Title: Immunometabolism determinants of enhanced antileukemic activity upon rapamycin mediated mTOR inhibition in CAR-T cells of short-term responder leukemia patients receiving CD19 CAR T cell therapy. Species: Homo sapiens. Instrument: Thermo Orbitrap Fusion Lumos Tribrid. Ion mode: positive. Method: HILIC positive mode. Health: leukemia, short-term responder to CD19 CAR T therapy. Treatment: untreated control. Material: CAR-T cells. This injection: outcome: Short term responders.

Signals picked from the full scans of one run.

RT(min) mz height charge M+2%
15.33 101.1073 1.2e6 1 -
15.33 128.0818 1.2e6 1 -
15.33 167.1291 1.1e6 1 -
15.33 165.1135 1.1e6 1 -
15.33 152.1182 9.1e5 - -
15.33 86.0600 8.4e5 - -
15.33 194.1400 8.1e5 - -
15.33 145.0972 7.7e5 1 -
15.33 157.1084 6.4e5 - -
15.33 155.0927 6.1e5 - -
15.33 154.1339 5.9e5 1 45
15.33 102.0549 5.8e5 - -
15.33 179.1292 5.3e5 - -
15.33 86.0838 5.2e5 - -
15.33 167.0927 5.0e5 - -
15.33 96.0808 4.9e5 - -
15.33 84.0444 4.5e5 - -
15.33 80.1310 4.4e5 - -
15.33 143.0815 4.3e5 - -
15.33 196.1557 4.2e5 - -
15.33 177.1135 4.1e5 - -
15.33 181.1448 3.6e5 - -
15.33 178.1088 3.6e5 - -
15.33 132.1131 3.4e5 - -
15.33 185.1398 3.2e5 - -
15.33 190.1087 2.9e5 - -
15.33 166.0975 2.7e5 - -
15.33 141.1135 2.7e5 - -
15.33 210.1349 2.7e5 - -
15.33 158.1288 2.5e5 - -
15.33 195.1237 2.5e5 - -
15.33 100.0505 2.4e5 - -
15.33 208.1557 2.4e5 - -
15.33 204.1242 2.2e5 - -
15.33 141.0659 1.9e5 - -
15.33 235.1670 1.8e5 - -
15.33 191.1291 1.8e5 - -
15.33 157.1447 1.8e5 - -
15.33 146.0924 1.6e5 - -
15.33 199.1190 1.6e5 - -
15.33 212.1505 1.6e5 - -
15.33 139.0866 1.6e5 - -
15.33 148.0869 1.5e5 - -
15.33 193.1084 1.5e5 - -
15.33 233.1510 1.5e5 - -
15.33 219.1354 1.5e5 - -
15.33 194.1036 1.4e5 - -
15.33 231.1354 1.4e5 - -
15.33 121.1012 1.3e5 - -
15.33 198.1713 1.3e5 - -
15.33 143.1066 1.3e5 - -
15.33 135.0665 1.2e5 - -
15.33 247.1666 1.2e5 - -
15.33 224.1507 1.2e5 - -
15.34 144.0768 5.2e5 - -
15.34 158.0924 4.2e5 - -
15.34 180.1245 3.5e5 - -
15.34 160.1081 1.5e5 - -
15.34 206.1034 1.1e5 - -
15.35 136.0215 4.0e5 - -
15.35 182.0925 1.8e5 - -
15.35 107.0855 1.8e5 - -
15.35 97.0648 1.6e5 - -
15.35 222.1714 1.2e5 - -
15.35 127.0753 1.2e5 - -
15.35 326.3053 1.1e5 - -
15.37 125.0903 1.2e6 - -
15.37 93.0214 2.8e5 - -
15.37 158.9964 2.3e5 - -
15.37 141.0910 1.1e5 - -
15.37 167.0485 1.2e5 - -
